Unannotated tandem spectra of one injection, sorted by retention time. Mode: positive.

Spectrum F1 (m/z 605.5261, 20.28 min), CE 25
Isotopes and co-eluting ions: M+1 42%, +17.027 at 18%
(149.1330 52)
(180.1234 56)
(379.9209 52)
(472.9941 56)
(603.5397 75)
(605.5268 999)

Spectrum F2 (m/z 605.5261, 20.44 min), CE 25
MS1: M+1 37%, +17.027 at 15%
(112.1746 131)
(114.5533 121)
(118.1048 154)
(170.5075 125)
(182.3342 136)
(580.4853 143)
(605.5272 999)

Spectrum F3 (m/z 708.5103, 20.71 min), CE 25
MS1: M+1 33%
(113.9844 116)
(158.0679 118)
(237.1499 109)
(263.0003 110)
(269.0247 118)
(290.0198 138)
(297.2639 131)
(346.0430 114)
(358.2645 113)
(406.7873 151)
(551.3312 306)
(607.3939 445)
(660.7245 136)
(663.4537 999)

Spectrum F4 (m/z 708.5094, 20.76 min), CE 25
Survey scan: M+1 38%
(139.0828 149)
(153.9998 158)
(268.1923 140)
(320.0135 129)
(342.3653 128)
(427.0106 136)
(495.2638 160)
(607.3896 442)
(633.0088 134)
(663.4506 999)
(681.1727 137)

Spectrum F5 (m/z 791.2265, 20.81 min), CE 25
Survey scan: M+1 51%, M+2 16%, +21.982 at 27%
(121.0279 857)
(152.9886 120)
(153.9028 127)
(198.2362 152)
(213.0538 456)
(266.8244 124)
(313.2089 162)
(401.9768 120)
(428.5116 125)
(742.6014 135)
(789.2059 241)
(791.2196 999)

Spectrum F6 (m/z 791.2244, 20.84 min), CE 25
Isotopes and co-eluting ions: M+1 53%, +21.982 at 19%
(121.0279 866)
(163.7928 115)
(172.2222 144)
(211.1409 118)
(213.0537 539)
(300.1981 119)
(347.3895 124)
(450.9086 132)
(463.0453 120)
(474.9682 125)
(789.2111 269)
(791.2245 999)

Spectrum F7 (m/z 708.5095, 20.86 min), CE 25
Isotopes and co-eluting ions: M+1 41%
(102.1396 214)
(103.8499 280)
(104.0304 276)
(105.9699 257)
(113.1213 228)
(119.1476 280)
(160.8277 268)
(219.9092 300)
(225.1737 273)
(239.1460 245)
(254.2081 304)
(314.2840 258)
(322.9686 310)
(334.9791 300)
(403.4333 292)
(443.7004 283)
(551.3362 406)
(564.4532 327)
(607.3869 787)
(654.6551 280)
(663.4574 999)

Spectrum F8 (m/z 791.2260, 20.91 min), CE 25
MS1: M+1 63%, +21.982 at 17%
(121.0278 738)
(127.1599 103)
(134.9606 106)
(213.0538 373)
(214.8267 125)
(298.7599 123)
(472.9112 157)
(567.3260 126)
(657.7762 149)
(697.1816 135)
(719.3132 129)
(789.2096 197)
(791.2248 999)

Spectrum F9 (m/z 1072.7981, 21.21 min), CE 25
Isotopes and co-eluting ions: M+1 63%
(112.9347 756)
(124.8782 774)
(156.0612 933)
(173.9165 999)
(182.0983 975)
(218.8495 946)
(343.1584 770)
(388.1681 893)
(504.5010 979)
(756.8644 931)
(821.0713 889)
(1005.1553 911)

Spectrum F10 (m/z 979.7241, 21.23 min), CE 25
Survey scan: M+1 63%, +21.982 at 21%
(107.8945 453)
(114.1222 493)
(133.0034 413)
(138.8523 465)
(145.8289 457)
(240.2154 528)
(275.9180 493)
(307.2249 999)
(346.6653 598)
(358.3866 506)
(568.7431 487)
(574.9885 498)
(584.9245 522)
(598.8783 518)
(671.4822 788)
(836.9360 495)

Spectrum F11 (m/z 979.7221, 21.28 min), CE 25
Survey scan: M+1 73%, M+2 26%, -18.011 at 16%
(138.9315 373)
(291.2298 724)
(307.2260 999)
(313.0738 395)
(495.7999 368)
(618.7367 389)
(671.4780 724)
(865.2377 349)

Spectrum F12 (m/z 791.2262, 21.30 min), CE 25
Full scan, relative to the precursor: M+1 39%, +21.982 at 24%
(101.9574 118)
(121.0277 902)
(140.1584 124)
(213.0535 576)
(321.9080 120)
(340.1451 144)
(367.0829 124)
(408.8636 123)
(422.6833 118)
(468.0302 115)
(537.9426 131)
(541.8146 112)
(663.5331 135)
(789.2135 236)
(791.2231 999)

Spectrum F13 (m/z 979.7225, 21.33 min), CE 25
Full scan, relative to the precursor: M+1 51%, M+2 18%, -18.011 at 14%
(118.9172 436)
(122.0055 463)
(127.9762 457)
(199.8741 430)
(291.2306 999)

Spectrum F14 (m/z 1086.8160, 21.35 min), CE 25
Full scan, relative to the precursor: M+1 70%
(115.9777 508)
(222.9904 520)
(255.1463 526)
(292.3429 613)
(305.2443 517)
(353.9479 565)
(421.4408 620)
(452.7829 495)
(463.0979 517)
(492.2098 500)
(524.5820 530)
(646.0033 493)
(693.3821 521)
(715.0981 536)
(783.9393 610)
(829.2676 541)
(969.7203 540)
(1020.7782 672)
(1041.7577 999)

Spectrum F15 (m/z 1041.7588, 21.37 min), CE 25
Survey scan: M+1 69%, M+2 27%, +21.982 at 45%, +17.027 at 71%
(137.1085 161)
(171.1746 157)
(174.9776 184)
(185.2405 173)
(246.8047 219)
(276.7278 190)
(291.2313 634)
(305.2464 999)
(373.1306 162)
(476.9503 187)
(517.8140 230)
(634.8327 185)
(791.0546 183)
(897.6410 407)
(899.6610 278)
(1005.5667 209)
(1041.7589 393)

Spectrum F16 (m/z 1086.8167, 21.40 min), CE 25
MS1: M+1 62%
(109.9208 718)
(154.1679 639)
(253.9856 752)
(258.1956 655)
(374.2104 694)
(386.9139 661)
(512.4924 740)
(541.1789 763)
(715.8478 741)
(740.9442 662)
(1041.7622 999)

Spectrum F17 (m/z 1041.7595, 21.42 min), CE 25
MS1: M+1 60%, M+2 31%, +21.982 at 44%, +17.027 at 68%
(141.8367 268)
(261.8365 231)
(291.2300 410)
(305.2467 999)
(544.5520 257)
(604.2388 265)
(748.9811 292)
(897.6490 418)
(899.6554 407)
(913.1321 284)
(976.2032 244)
(1041.7717 490)

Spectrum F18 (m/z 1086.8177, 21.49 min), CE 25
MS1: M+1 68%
(134.1334 884)
(211.2480 866)
(237.8767 719)
(261.1800 781)
(286.1181 999)
(324.8796 852)
(542.9741 998)
(587.4517 911)
(649.7735 789)
(749.1000 868)
(1044.3901 799)

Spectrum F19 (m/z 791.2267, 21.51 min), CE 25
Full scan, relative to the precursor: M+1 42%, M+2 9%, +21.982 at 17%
(102.0431 85)
(112.9544 97)
(121.0277 858)
(164.8744 114)
(213.0533 448)
(220.0815 103)
(326.0429 128)
(402.7040 97)
(406.9963 96)
(409.4272 103)
(602.2063 107)
(623.9549 100)
(675.9672 116)
(789.2065 246)
(791.2236 999)

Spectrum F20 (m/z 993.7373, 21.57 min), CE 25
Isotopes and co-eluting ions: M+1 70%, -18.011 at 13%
(125.0832 673)
(194.0849 815)
(278.2979 694)
(291.2288 982)
(300.8145 816)
(310.7552 817)
(357.8024 816)
(392.4081 638)
(504.0547 758)
(583.2220 690)
(590.2333 999)
(657.4997 769)
(689.5313 792)
(744.4563 843)
(949.8773 845)
(993.7440 972)

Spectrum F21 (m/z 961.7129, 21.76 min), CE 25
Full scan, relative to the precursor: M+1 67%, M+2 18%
(215.2452 105)
(283.7178 97)
(289.2156 543)
(291.2313 698)
(296.8297 96)
(341.1042 104)
(367.2535 110)
(399.9011 86)
(442.1112 93)
(637.5781 89)
(653.4755 231)
(654.0983 98)
(655.4910 134)
(730.6060 112)
(961.7077 999)

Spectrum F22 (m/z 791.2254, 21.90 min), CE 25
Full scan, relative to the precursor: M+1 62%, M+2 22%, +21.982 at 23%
(121.0276 784)
(213.0543 592)
(232.0575 117)
(482.2481 104)
(507.4611 96)
(543.7653 100)
(670.7094 129)
(697.1904 135)
(733.4705 113)
(789.2082 335)
(791.2232 999)

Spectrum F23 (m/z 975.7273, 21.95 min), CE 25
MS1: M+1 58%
(101.9102 89)
(131.9765 121)
(183.1691 88)
(213.0543 161)
(289.2144 134)
(291.2321 249)
(327.1439 106)
(344.9456 105)
(374.8155 89)
(651.9062 89)
(846.1759 95)
(975.7250 999)

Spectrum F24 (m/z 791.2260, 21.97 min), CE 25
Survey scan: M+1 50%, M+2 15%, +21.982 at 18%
(121.0280 908)
(126.0097 109)
(208.2169 90)
(213.0535 418)
(223.0931 97)
(270.8111 98)
(368.8503 116)
(650.4339 103)
(696.4615 142)
(697.1793 155)
(786.0378 96)
(789.2155 321)
(791.2223 999)

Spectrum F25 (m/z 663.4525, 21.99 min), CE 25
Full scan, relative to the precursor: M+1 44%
(125.1291 172)
(185.0501 203)
(195.1179 185)
(217.8886 168)
(261.8130 182)
(279.3302 214)
(324.2034 235)
(330.1194 191)
(495.2649 706)
(498.3099 189)
(551.3291 821)
(585.2335 208)
(599.9321 200)
(607.3873 878)
(663.4459 999)

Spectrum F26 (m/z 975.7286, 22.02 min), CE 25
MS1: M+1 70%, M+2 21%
(167.9444 98)
(214.9496 96)
(273.7059 94)
(289.2159 161)
(291.2301 284)
(303.2279 170)
(305.2464 235)
(310.0750 98)
(362.6708 93)
(408.4059 100)
(552.0620 99)
(556.4052 111)
(601.0432 107)
(797.8290 101)
(918.6652 134)
(929.9498 105)
(937.6262 114)
(972.0150 109)
(975.7264 999)

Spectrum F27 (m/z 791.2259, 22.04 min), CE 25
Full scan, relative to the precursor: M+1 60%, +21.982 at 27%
(111.1120 93)
(121.0279 999)
(140.8151 124)
(176.0458 136)
(189.9895 125)
(213.0545 514)
(304.9716 120)
(311.3552 113)
(621.5952 119)
(789.2178 296)
(791.2219 946)

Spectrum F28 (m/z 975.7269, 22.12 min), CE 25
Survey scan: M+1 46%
(101.0717 143)
(212.0395 145)
(213.0551 199)
(237.2504 149)
(291.2312 312)
(303.2292 298)
(305.2467 285)
(399.1436 136)
(495.0141 151)
(568.0614 159)
(975.7258 999)

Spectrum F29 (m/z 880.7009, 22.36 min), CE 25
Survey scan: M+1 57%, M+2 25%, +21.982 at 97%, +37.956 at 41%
(163.9805 778)
(187.8860 830)
(192.0921 772)
(203.2126 747)
(234.9031 882)
(246.8517 796)
(344.9557 782)
(423.7929 761)
(425.8382 987)
(490.2856 847)
(499.1237 863)
(521.8218 809)
(608.5388 912)
(629.8420 891)
(726.8102 999)
(814.3621 903)

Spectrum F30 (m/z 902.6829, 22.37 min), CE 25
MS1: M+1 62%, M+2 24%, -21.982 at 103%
(175.0749 29)
(362.3392 28)
(418.9421 26)
(488.7460 28)
(707.9835 27)
(902.6812 999)

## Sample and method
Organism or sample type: Hevea collina
MS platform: Thermo LTQ XL
Study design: Latex lipidomes of six Hevea species and varieties were compared to find lipid differences that may underlie latex properties. H. brasiliensis was compared with related Hevea species, using three biological replicates per sample.
Sample: material: latex; method: positive mode, reversed phase C18; sample source: Latex; species: H. collina; chromatography: Reversed phase; CERI L-column3 C18 Metal-Free column (100 x 2mm, 2µm)
Study: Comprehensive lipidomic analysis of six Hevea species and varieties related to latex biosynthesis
